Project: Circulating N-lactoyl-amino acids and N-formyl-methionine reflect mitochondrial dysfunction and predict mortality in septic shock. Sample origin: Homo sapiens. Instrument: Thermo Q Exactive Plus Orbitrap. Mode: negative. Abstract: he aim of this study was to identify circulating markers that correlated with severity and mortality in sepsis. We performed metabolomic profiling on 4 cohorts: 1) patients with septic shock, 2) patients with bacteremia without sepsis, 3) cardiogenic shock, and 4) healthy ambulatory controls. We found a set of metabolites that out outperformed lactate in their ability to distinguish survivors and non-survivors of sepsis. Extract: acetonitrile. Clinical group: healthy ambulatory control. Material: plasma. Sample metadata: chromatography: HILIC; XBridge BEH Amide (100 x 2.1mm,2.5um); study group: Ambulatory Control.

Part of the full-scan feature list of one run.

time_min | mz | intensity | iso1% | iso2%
4.48 | 227.129 | 4.4e4 | - | -
4.48 | 304.940 | 4.1e4 | - | -
4.48 | 215.065 | 3.8e4 | - | -
4.48 | 302.948 | 3.6e4 | - | -
4.48 | 410.987 | 3.4e4 | - | -
4.48 | 352.946 | 3.4e4 | - | -
4.48 | 426.962 | 3.0e4 | - | -
4.50 | 189.067 | 2.6e5 | - | -
4.50 | 152.996 | 2.5e5 | - | -
4.50 | 204.971 | 2.0e5 | - | -
4.50 | 118.969 | 1.3e5 | - | -
4.50 | 282.156 | 4.8e4 | - | -
4.50 | 368.977 | 4.1e4 | - | -
4.50 | 204.913 | 2.9e4 | - | -
4.50 | 143.991 | 2.8e4 | - | -
4.52 | 293.105 | 5.4e5 | - | -
4.52 | 260.023 | 3.9e5 | - | -
4.52 | 354.141 | 2.3e5 | - | -
4.52 | 211.082 | 2.2e5 | - | -
4.52 | 282.005 | 1.8e5 | - | -
4.52 | 155.033 | 1.8e5 | - | -
4.52 | 191.009 | 1.7e5 | - | -
4.52 | 127.001 | 1.2e5 | - | -
4.52 | 215.054 | 1.2e5 | - | -
4.52 | 237.024 | 1.1e5 | - | -
4.52 | 231.068 | 1.1e5 | - | -
4.52 | 234.078 | 1.1e5 | - | -
4.52 | 237.036 | 9.8e4 | - | -
4.52 | 153.017 | 8.7e4 | - | -
4.52 | 252.089 | 7.2e4 | - | -
4.52 | 220.945 | 6.3e4 | - | -
4.52 | 255.035 | 4.9e4 | - | -
4.52 | 233.057 | 4.4e4 | - | -
4.52 | 381.151 | 4.3e4 | - | -
4.52 | 162.049 | 3.4e4 | - | -
4.54 | 137.036 | 8.4e5 | 6 | -
4.54 | 130.051 | 7.6e5 | 8 | -
4.54 | 144.067 | 7.0e5 | 6 | -
4.54 | 283.078 | 3.2e5 | 11 | -
4.54 | 300.112 | 2.5e5 | - | -
4.54 | 93.046 | 2.3e5 | - | -
4.54 | 220.083 | 7.3e4 | - | -
4.54 | 337.125 | 7.2e4 | - | -
4.54 | 249.079 | 6.3e4 | - | -
4.54 | 304.044 | 5.5e4 | - | -
4.54 | 193.035 | 3.5e4 | - | -
4.54 | 215.129 | 3.2e4 | - | -
4.56 | 74.025 | 7.8e5 | - | -
4.56 | 206.002 | 2.9e5 | - | -
4.56 | 188.036 | 2.8e5 | - | -
4.56 | 319.077 | 2.7e5 | - | -
4.56 | 142.051 | 2.5e5 | - | -
4.56 | 138.017 | 2.0e5 | - | -
4.56 | 233.021 | 1.6e5 | - | -
4.56 | 100.041 | 1.4e5 | - | -
4.56 | 198.038 | 1.4e5 | - | -
4.56 | 220.020 | 1.2e5 | - | -
4.56 | 173.994 | 1.1e5 | - | -
4.56 | 114.936 | 1.1e5 | - | -
4.56 | 217.053 | 9.9e4 | - | -
4.56 | 207.999 | 8.3e4 | - | -
4.56 | 157.037 | 7.7e4 | - | -
4.56 | 232.026 | 6.6e4 | - | -
4.56 | 312.050 | 6.1e4 | - | -
4.56 | 304.084 | 6.0e4 | - | -
4.56 | 285.062 | 5.8e4 | - | -
4.56 | 171.041 | 5.6e4 | - | -
4.56 | 352.043 | 4.5e4 | - | -
4.58 | 230.047 | 4.7e5 | - | -
4.58 | 258.075 | 3.7e5 | - | -
4.58 | 146.046 | 3.2e5 | - | -
4.58 | 145.014 | 2.9e5 | - | -
4.58 | 199.059 | 2.1e5 | - | -
4.58 | 223.020 | 1.9e5 | - | -
4.58 | 279.089 | 1.6e5 | - | -
4.58 | 260.072 | 1.2e5 | - | -
4.58 | 270.039 | 1.1e5 | - | -
4.58 | 340.125 | 1.0e5 | - | -
4.58 | 322.009 | 8.9e4 | - | -
4.58 | 365.120 | 8.8e4 | - | -
4.58 | 285.094 | 7.5e4 | - | -
4.58 | 201.038 | 6.5e4 | - | -
4.58 | 120.996 | 6.4e4 | - | -
4.58 | 371.149 | 6.3e4 | - | -
4.58 | 239.093 | 5.5e4 | - | -
4.58 | 176.994 | 5.2e4 | - | -
4.58 | 223.009 | 5.0e4 | - | -
4.58 | 280.978 | 4.7e4 | - | -
4.58 | 173.026 | 4.7e4 | - | -
4.58 | 119.030 | 4.7e4 | - | -
4.58 | 115.004 | 4.1e4 | - | -
4.58 | 194.046 | 3.9e4 | - | -
4.58 | 155.046 | 3.7e4 | - | -
4.60 | 102.020 | 6.8e5 | - | -
4.60 | 82.030 | 2.1e5 | - | -
4.60 | 222.098 | 2.0e5 | - | -
4.60 | 263.012 | 1.3e5 | - | -
4.60 | 179.997 | 1.0e5 | - | -
4.60 | 307.084 | 9.2e4 | - | -
4.60 | 305.023 | 8.3e4 | - | -
4.60 | 306.088 | 3.6e4 | - | -
4.60 | 364.009 | 3.0e4 | - | -
4.60 | 317.160 | 2.9e4 | - | -
4.62 | 191.108 | 7.5e5 | 12 | -
4.62 | 147.066 | 3.4e5 | - | -
4.62 | 246.981 | 2.6e5 | - | -
4.62 | 235.098 | 2.0e5 | - | -
4.62 | 324.094 | 1.6e5 | - | -
4.62 | 211.098 | 1.4e5 | - | -
4.62 | 257.080 | 1.4e5 | - | -
4.62 | 359.072 | 1.3e5 | - | -
4.62 | 161.082 | 7.1e4 | - | -
4.62 | 259.013 | 6.6e4 | - | -
4.64 | 163.061 | 7.8e5 | 6 | -
4.64 | 369.134 | 2.7e5 | 14 | -
4.64 | 339.110 | 1.3e5 | - | -
4.64 | 215.104 | 1.2e5 | - | -
4.64 | 164.978 | 1.0e5 | - | -
4.64 | 313.114 | 9.9e4 | - | -
4.64 | 244.032 | 9.3e4 | - | -
4.64 | 187.109 | 7.2e4 | - | -
4.64 | 132.997 | 6.3e4 | - | -
4.64 | 365.135 | 4.7e4 | - | -
4.64 | 321.100 | 4.0e4 | - | -
4.66 | 103.004 | 8.3e5 | - | -
4.66 | 99.007 | 6.2e5 | - | -
4.66 | 283.030 | 4.4e5 | - | -
4.66 | 113.024 | 3.7e5 | - | -
4.66 | 94.981 | 3.6e5 | - | -
4.66 | 116.072 | 2.2e5 | - | -
4.66 | 102.056 | 2.1e5 | - | -
4.66 | 143.035 | 2.0e5 | - | -
4.66 | 202.108 | 2.0e5 | - | -
4.66 | 100.986 | 2.0e5 | - | -
4.66 | 334.127 | 1.9e5 | - | -
4.66 | 178.072 | 1.8e5 | - | -
4.66 | 156.053 | 1.7e5 | - | -
4.66 | 141.067 | 1.6e5 | - | -
4.66 | 296.099 | 1.5e5 | - | -
4.66 | 173.057 | 1.5e5 | - | -
4.66 | 326.125 | 1.3e5 | - | -
4.66 | 282.033 | 1.2e5 | - | -
4.66 | 299.098 | 1.0e5 | - | -
4.66 | 217.119 | 1.0e5 | - | -
4.66 | 332.145 | 1.0e5 | - | -
4.66 | 325.077 | 9.9e4 | - | -
4.66 | 145.062 | 9.3e4 | - | -
4.66 | 182.989 | 8.3e4 | - | -
4.66 | 286.079 | 8.2e4 | - | -
4.66 | 236.971 | 7.8e4 | - | -
4.66 | 142.996 | 7.8e4 | - | -
4.66 | 282.083 | 7.7e4 | - | -
4.66 | 144.975 | 7.2e4 | - | -
4.66 | 205.052 | 6.9e4 | - | -
4.66 | 152.048 | 6.5e4 | - | -
4.66 | 159.077 | 6.0e4 | - | -
4.66 | 340.071 | 5.7e4 | - | -
4.66 | 76.970 | 5.4e4 | - | -
4.66 | 188.083 | 4.7e4 | - | -
4.66 | 196.994 | 4.5e4 | - | -
4.66 | 156.001 | 4.5e4 | - | -
4.66 | 282.057 | 4.4e4 | - | -
4.66 | 125.024 | 3.5e4 | - | -
4.66 | 180.952 | 3.4e4 | - | -
4.66 | 80.012 | 3.2e4 | - | -
4.68 | 154.062 | 3.4e5 | - | -
4.68 | 198.113 | 3.0e5 | - | -
4.68 | 234.976 | 2.0e5 | - | -
4.68 | 331.070 | 9.6e4 | - | -
4.68 | 148.041 | 8.2e4 | - | -
4.68 | 173.082 | 4.7e4 | - | -
4.68 | 225.088 | 4.1e4 | - | -
4.68 | 132.030 | 3.8e4 | - | -
4.68 | 127.051 | 3.2e4 | - | -
4.68 | 217.960 | 3.2e4 | - | -
4.68 | 192.088 | 3.1e4 | - | -
4.70 | 286.017 | 2.2e5 | - | -
4.70 | 346.038 | 1.3e5 | - | -
4.70 | 368.020 | 8.9e4 | - | -
4.70 | 209.057 | 6.8e4 | - | -
4.70 | 213.113 | 5.8e4 | - | -
4.70 | 125.900 | 5.3e4 | - | -
4.70 | 428.041 | 4.4e4 | - | -
4.70 | 242.985 | 3.9e4 | - | -
4.70 | 223.050 | 3.0e4 | - | -
4.72 | 226.058 | 2.4e5 | - | -
4.72 | 239.991 | 2.2e5 | - | -
4.72 | 266.014 | 2.1e5 | - | -
4.72 | 304.153 | 2.0e5 | - | -
4.72 | 112.015 | 1.9e5 | - | -
4.72 | 469.056 | 1.8e5 | - | -
4.72 | 244.006 | 1.5e5 | - | -
4.72 | 181.948 | 8.6e4 | - | -
4.72 | 609.312 | 6.1e4 | - | -
4.72 | 142.087 | 5.4e4 | - | -
4.72 | 225.996 | 5.3e4 | - | -
4.72 | 198.000 | 5.0e4 | - | -
4.72 | 551.059 | 4.7e4 | - | -
4.72 | 156.998 | 3.4e4 | - | -
4.74 | 504.132 | 2.0e5 | 22 | -
